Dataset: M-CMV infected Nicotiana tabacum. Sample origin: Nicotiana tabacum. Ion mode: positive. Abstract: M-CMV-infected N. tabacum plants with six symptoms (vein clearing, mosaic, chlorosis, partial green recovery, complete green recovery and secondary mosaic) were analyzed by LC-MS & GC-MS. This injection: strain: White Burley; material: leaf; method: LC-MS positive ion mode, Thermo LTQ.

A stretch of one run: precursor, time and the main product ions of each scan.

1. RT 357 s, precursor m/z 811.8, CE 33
315.5|5 519.5|92 520.6|22 533.4|100 534.5|23 750.7|14 751.7|14

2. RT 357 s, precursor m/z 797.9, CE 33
519.5|100 520.4|22

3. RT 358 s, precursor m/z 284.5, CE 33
86.0|5 87.9|80 92.9|9 95.0|7 97.0|13 99.9|10 101.9|100 103.0|6 107.1|7 108.9|6 111.0|4 114.0|8 116.1|45 121.2|10 125.0|6 128.0|4 130.1|28 134.8|11 144.1|23 149.1|6 158.1|24 163.1|4 172.1|36 186.2|32 187.2|4 200.2|39 201.3|10 214.1|36 215.2|8 217.0|6 228.3|21 242.3|14 256.2|5 265.2|9 266.4|8 267.4|5

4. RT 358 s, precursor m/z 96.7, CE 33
95.9|100 96.9|15

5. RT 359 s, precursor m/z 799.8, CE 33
519.6|65 520.6|100 521.6|19

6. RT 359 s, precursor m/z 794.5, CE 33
335.4|8 595.7|10 596.8|11 613.8|100 614.7|77 757.6|5 758.6|6

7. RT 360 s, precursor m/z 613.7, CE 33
213.2|4 241.2|5 259.3|5 327.5|5 333.4|6 335.3|9 337.3|13 355.5|4 371.5|4 383.5|4 415.4|4 433.5|5 475.4|4 489.5|9 503.5|24 504.6|5 515.6|7 517.6|10 521.6|44 522.7|13 529.7|6 531.6|4 539.6|24 540.6|6 543.4|6 557.7|8 577.6|8 595.6|100 596.7|29

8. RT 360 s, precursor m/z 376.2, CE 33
359.2|100

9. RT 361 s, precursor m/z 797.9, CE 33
519.5|100 520.4|20

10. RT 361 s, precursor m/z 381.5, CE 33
228.0|14 363.0|100

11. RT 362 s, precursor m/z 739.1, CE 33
320.6|5 465.6|5 482.5|51 483.4|100 484.6|17 492.3|6 493.6|14 510.7|5 511.6|11 512.8|5 556.8|8 557.7|26 559.0|8 559.9|4 574.6|8 575.6|29 576.9|8 719.8|38 720.9|13 722.2|5

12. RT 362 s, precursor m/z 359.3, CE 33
341.4|100

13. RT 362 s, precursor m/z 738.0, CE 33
320.4|5 449.4|10 482.5|100 483.4|35 492.5|15 510.7|18 511.7|5 556.7|33 557.8|11 574.6|28 575.7|10 718.8|33 719.8|16

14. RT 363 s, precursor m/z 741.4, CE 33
381.3|100 382.4|26

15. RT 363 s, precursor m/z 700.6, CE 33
357.3|5 429.4|10 680.9|4 683.4|100

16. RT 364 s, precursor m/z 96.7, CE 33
95.9|100 96.8|17

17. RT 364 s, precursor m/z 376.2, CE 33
359.2|100

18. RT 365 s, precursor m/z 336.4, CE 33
184.1|6 198.1|6 212.3|7 226.3|7 238.2|7 240.2|8 252.4|6 254.3|5 266.3|6 301.4|46 319.2|100 320.4|5

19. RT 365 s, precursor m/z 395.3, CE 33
153.0|100 264.9|24

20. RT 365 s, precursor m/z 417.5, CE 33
175.2|9 305.3|100 306.4|7 388.6|5 399.3|4

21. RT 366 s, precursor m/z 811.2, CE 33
417.4|100

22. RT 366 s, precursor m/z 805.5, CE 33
303.1|35 337.5|30 423.8|20 426.5|39 470.9|34 491.6|47 497.0|38 521.5|33 524.3|46 526.3|20 547.7|21 549.7|23 550.5|70 553.6|31 561.5|31 591.7|60 598.5|51 607.6|48 612.4|100 639.7|38 640.4|22 641.1|20 644.9|24 662.4|41 715.0|27 716.0|18 737.5|25 758.4|37 760.0|51 760.9|50 762.9|47 769.8|53 773.7|27 788.7|47 789.7|37 803.0|18

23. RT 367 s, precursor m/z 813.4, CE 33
417.4|100 418.5|21

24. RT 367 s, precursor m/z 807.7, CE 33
260.3|33 261.5|18 367.5|19 377.4|6 412.4|21 498.3|12 527.3|22 539.4|8 549.3|14 550.6|11 600.9|12 608.2|8 614.6|17 616.9|8 626.8|93 628.7|100 629.5|10 631.1|30 633.0|37 639.6|26 646.7|26 692.8|38 693.6|17 717.3|14 735.5|75 751.6|11 775.7|49 776.3|34 788.8|17 790.9|16

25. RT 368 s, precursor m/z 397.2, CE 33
153.0|100 154.1|51 155.1|6 264.8|23 265.9|41

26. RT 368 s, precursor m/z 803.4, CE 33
287.3|4 331.3|8 400.4|6 450.6|7 489.6|4 506.5|12 519.6|100 520.5|13 521.9|12 523.5|14 524.6|4 525.5|46 526.6|7 533.6|14 534.6|8 545.5|12 546.5|6 547.7|10 548.6|12 591.7|4 593.6|6 604.7|7 615.9|16 623.5|4 640.4|26 664.2|6 679.9|6 735.4|6 753.6|4 771.8|15 774.0|8 777.0|5 782.9|13 783.8|11 786.0|14 786.8|5

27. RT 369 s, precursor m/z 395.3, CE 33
152.2|5 153.0|100 263.9|4 264.9|29

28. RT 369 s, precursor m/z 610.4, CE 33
221.1|4 243.3|5 261.3|13 262.4|7 267.1|15 281.0|6 285.0|7 313.3|53 314.3|23 335.4|37 336.5|26 337.4|11 355.1|100 356.2|8 371.2|5 573.8|25 574.7|47 575.8|13 591.5|47 592.5|97 593.5|12

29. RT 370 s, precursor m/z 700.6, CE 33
357.3|6 429.3|13 680.9|5 681.7|6 682.9|21 683.5|100

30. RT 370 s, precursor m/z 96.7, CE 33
95.9|100 96.9|26
